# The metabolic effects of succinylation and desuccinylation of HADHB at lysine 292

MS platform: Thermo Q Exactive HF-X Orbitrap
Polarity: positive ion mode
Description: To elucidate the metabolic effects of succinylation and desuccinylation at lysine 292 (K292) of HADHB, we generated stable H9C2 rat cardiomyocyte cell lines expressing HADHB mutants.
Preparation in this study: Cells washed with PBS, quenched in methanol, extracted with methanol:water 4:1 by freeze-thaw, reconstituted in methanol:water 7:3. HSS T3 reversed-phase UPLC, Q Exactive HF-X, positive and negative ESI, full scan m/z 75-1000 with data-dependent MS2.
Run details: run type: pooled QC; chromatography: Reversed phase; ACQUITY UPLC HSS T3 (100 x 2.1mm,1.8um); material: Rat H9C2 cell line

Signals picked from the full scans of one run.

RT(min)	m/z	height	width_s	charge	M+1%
0.18	80.0500	8.2e6	3	-	-
0.19	87.0921	8.5e5	5	-	-
0.26	80.0500	8.1e6	5	-	-
0.33	80.0500	9.2e6	9	-	-
0.47	81.0703	3.1e6	27	-	-
0.48	80.0500	9.1e6	11	-	-
0.48	85.0514	8.4e5	23	-	-
0.58	138.1081	1.4e6	3	-	-
0.58	206.0778	9.1e5	3	-	-
0.58	124.5480	9.0e5	5	-	-
0.58	391.6738	7.7e5	3	-	-
0.60	142.0352	8.7e6	5	-	-
0.60	95.0444	7.4e6	5	-	-
0.60	94.5463	7.0e6	5	-	-
0.60	132.0770	7.0e6	5	-	-
0.60	184.0460	6.8e6	5	1	15
0.60	458.7044	4.4e6	5	-	-
0.60	100.0249	4.3e6	5	-	-
0.60	124.0243	3.8e6	5	-	-
0.60	343.1439	3.8e6	5	2	35
0.60	83.5364	3.3e6	4	-	-
0.60	377.6754	3.1e6	5	2	47
0.60	251.1601	2.9e6	7	-	-
0.60	83.0379	2.8e6	6	-	-
0.60	82.0144	2.6e6	5	-	-
0.60	225.0717	2.5e6	4	-	-
0.60	158.7844	2.4e6	4	-	-
0.60	141.0504	2.3e6	4	-	-
0.60	125.0382	2.3e6	4	-	-
0.60	199.9992	2.2e6	5	-	-
0.60	164.0663	2.1e6	6	-	-
0.60	202.0557	1.5e6	5	-	-
0.60	103.0507	1.5e6	5	-	-
0.60	98.5508	1.0e6	4	-	-
0.60	91.5428	8.1e5	4	-	-
0.60	126.0221	7.3e5	5	-	-
0.61	200.7658	8.4e6	4	3	22
0.61	306.1374	4.3e6	3	3	38
0.61	145.6074	2.0e6	5	-	-
0.61	109.5972	1.7e6	5	-	-
